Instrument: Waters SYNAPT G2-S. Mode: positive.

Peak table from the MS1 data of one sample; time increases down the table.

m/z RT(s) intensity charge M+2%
839.641 947 2.4e3 1 -
792.706 947 1.7e3 1 -
371.064 947 1.7e3 - -
780.703 947 1.6e3 - -
787.600 947 1.5e3 1 -
535.470 947 1.5e3 - -
813.691 947 1.2e3 - -
832.738 947 1.2e3 - -
827.703 947 1.1e3 - -
382.255 947 8.7e2 - -
521.455 947 8.4e2 - -
759.562 947 6.2e2 - -
766.680 947 4.8e2 - -
808.735 951 4.6e3 1 -
801.631 951 4.3e3 1 -
221.084 951 4.0e3 1 -
782.719 951 4.0e3 1 -
820.737 951 4.0e3 1 -
834.751 951 3.5e3 1 -
794.720 951 3.2e3 1 -
549.484 951 2.9e3 1 -
790.626 951 2.0e3 - -
601.517 951 1.6e3 - -
769.706 951 1.3e3 - -
825.694 951 1.1e3 - -
818.717 951 1.1e3 - -
191.001 951 9.6e2 - -
577.124 951 9.4e2 - -
846.761 951 8.3e2 - -
547.472 951 8.2e2 - -
847.750 951 7.9e2 - -
760.577 951 7.0e2 - -
372.101 951 6.6e2 - -
822.750 954 6.8e3 1 -
796.735 954 6.4e3 1 14
207.032 954 5.8e3 - -
326.965 954 4.0e3 1 -
523.470 954 3.7e3 1 -
416.036 954 3.2e3 - -
400.983 954 2.0e3 1 -
575.501 954 1.9e3 1 -
209.166 954 1.5e3 - -
265.020 954 1.4e3 - -
237.079 954 1.3e3 - -
509.454 954 1.1e3 - -
490.056 954 1.1e3 - -
291.993 954 1.0e3 - -
828.712 954 1.0e3 - -
209.029 954 8.7e2 - -
827.713 954 7.9e2 - -
495.435 954 6.7e2 - -
599.501 954 6.5e2 - -
224.063 954 6.5e2 - -
282.993 954 6.4e2 - -
209.915 954 5.8e2 - -
810.751 959 7.1e3 1 19
848.765 959 6.0e3 1 -
836.765 959 5.2e3 1 -
537.486 959 3.5e3 1 -
563.502 959 1.9e3 1 -
209.011 959 1.9e3 - -
324.986 959 1.8e3 - -
841.720 959 1.3e3 - -
815.706 959 1.3e3 1 -
445.119 959 1.2e3 - -
801.690 959 1.1e3 - -
357.012 959 9.9e2 - -
344.016 959 7.9e2 - -
290.175 959 7.5e2 - -
563.073 959 7.4e2 - -
418.034 959 7.3e2 - -
638.606 959 6.8e2 - -
307.041 959 5.8e2 - -
694.634 959 5.1e2 - -
591.534 959 5.1e2 - -
320.294 959 3.6e2 - -
824.766 963 7.9e3 1 14
551.501 963 6.2e3 1 -
503.106 963 5.3e3 1 -
577.517 963 4.2e3 1 -
603.532 963 2.7e3 1 -
223.064 963 2.4e3 - -
565.517 963 2.3e3 1 -
668.618 963 1.6e3 1 -
763.206 963 1.6e3 - -
297.046 963 1.3e3 - -
179.035 963 1.1e3 - -
369.349 963 9.2e2 - -
237.196 963 9.0e2 - -
248.058 963 8.8e2 - -
512.414 963 8.7e2 - -
723.517 963 8.4e2 - -
640.580 963 8.0e2 - -
763.230 963 7.8e2 - -
844.740 963 7.2e2 - -
506.102 963 7.1e2 - -
313.273 963 6.9e2 - -
762.598 963 5.9e2 - -
256.264 963 5.3e2 - -
578.126 963 5.0e2 - -
122.981 963 4.2e2 - -
838.783 967 4.3e3 1 14
579.532 967 2.0e3 - -
371.100 967 1.4e3 - -
829.722 967 1.4e3 1 -
605.544 967 1.2e3 - -
297.217 967 1.1e3 - -
797.730 967 1.0e3 - -
491.051 967 8.3e2 - -
120.982 967 7.3e2 - -
225.062 967 5.4e2 - -
813.591 967 5.3e2 - -
402.982 967 4.9e2 - -
838.778 971 3.6e3 1 16
417.034 971 2.1e3 - -
816.641 971 1.3e3 - -
843.730 971 8.2e2 - -
400.977 971 7.8e2 - -
211.913 971 5.4e2 - -
208.033 976 1.3e3 - -
252.196 976 8.4e2 - -
745.549 976 7.9e2 - -
509.460 976 7.7e2 - -
792.668 976 7.0e2 - -
666.637 976 5.6e2 - -
811.588 979 6.9e2 - -
290.015 979 5.6e2 - -
522.596 983 1.9e3 1 -
614.169 983 1.1e3 - -
696.646 983 1.1e3 - -
552.506 983 8.4e2 - -
615.178 983 8.0e2 - -
614.482 983 7.6e2 - -
765.668 983 6.0e2 - -
761.569 983 5.0e2 - -
413.264 983 4.9e2 - -
457.270 983 3.9e2 - -
539.163 988 1.2e3 - -
429.240 988 7.4e2 - -
711.203 988 6.7e2 - -
399.252 988 6.0e2 - -
814.601 988 4.0e2 - -
519.137 991 1.2e3 - -
307.202 991 1.1e3 - -
815.659 991 1.0e3 - -
365.277 991 8.9e2 - -
552.627 991 8.3e2 - -
701.407 991 8.2e2 - -
696.655 991 8.0e2 - -
224.164 991 7.2e2 - -
239.149 991 6.8e2 - -
556.439 996 1.1e3 - -
607.389 996 9.7e2 - -
231.252 996 8.3e2 - -
839.621 996 7.8e2 - -
313.321 996 5.9e2 - -
427.388 996 5.6e2 - -
732.532 996 5.4e2 - -
605.550 996 5.2e2 - -
147.066 996 4.7e2 - -
101.060 996 4.7e2 - -
284.295 996 4.4e2 - -
766.684 996 4.1e2 - -
664.455 1000 2.6e3 - -
209.165 1000 1.4e3 - -
801.641 1000 8.3e2 - -
327.968 1000 7.5e2 - -
199.181 1000 5.4e2 - -
439.202 1000 5.3e2 - -
359.064 1000 5.0e2 - -
804.663 1000 4.9e2 - -
731.533 1000 4.7e2 - -
251.173 1000 3.8e2 - -
614.179 1005 2.0e3 - -
752.222 1005 1.5e3 - -
838.233 1005 1.1e3 - -
817.676 1005 1.1e3 - -
552.636 1005 1.1e3 - -
251.046 1005 8.6e2 - -
696.637 1005 7.8e2 - -
774.591 1005 7.2e2 - -
256.263 1005 7.0e2 - -
759.569 1005 7.0e2 - -
540.445 1005 7.0e2 - -
262.179 1005 6.5e2 - -
792.706 1005 4.8e2 - -
436.356 1005 4.7e2 - -
250.181 1005 4.6e2 - -
764.228 1005 3.9e2 - -
133.086 1008 2.0e3 - -
813.619 1008 1.1e3 - -
689.188 1008 1.0e3 1 -
827.659 1008 6.3e2 - -
694.182 1008 5.8e2 - -
740.460 1008 5.4e2 - -
153.091 1008 4.8e2 - -
409.281 1012 1.4e3 - -
841.670 1012 1.3e3 - -
459.468 1012 8.4e2 - -
761.604 1012 6.5e2 - -
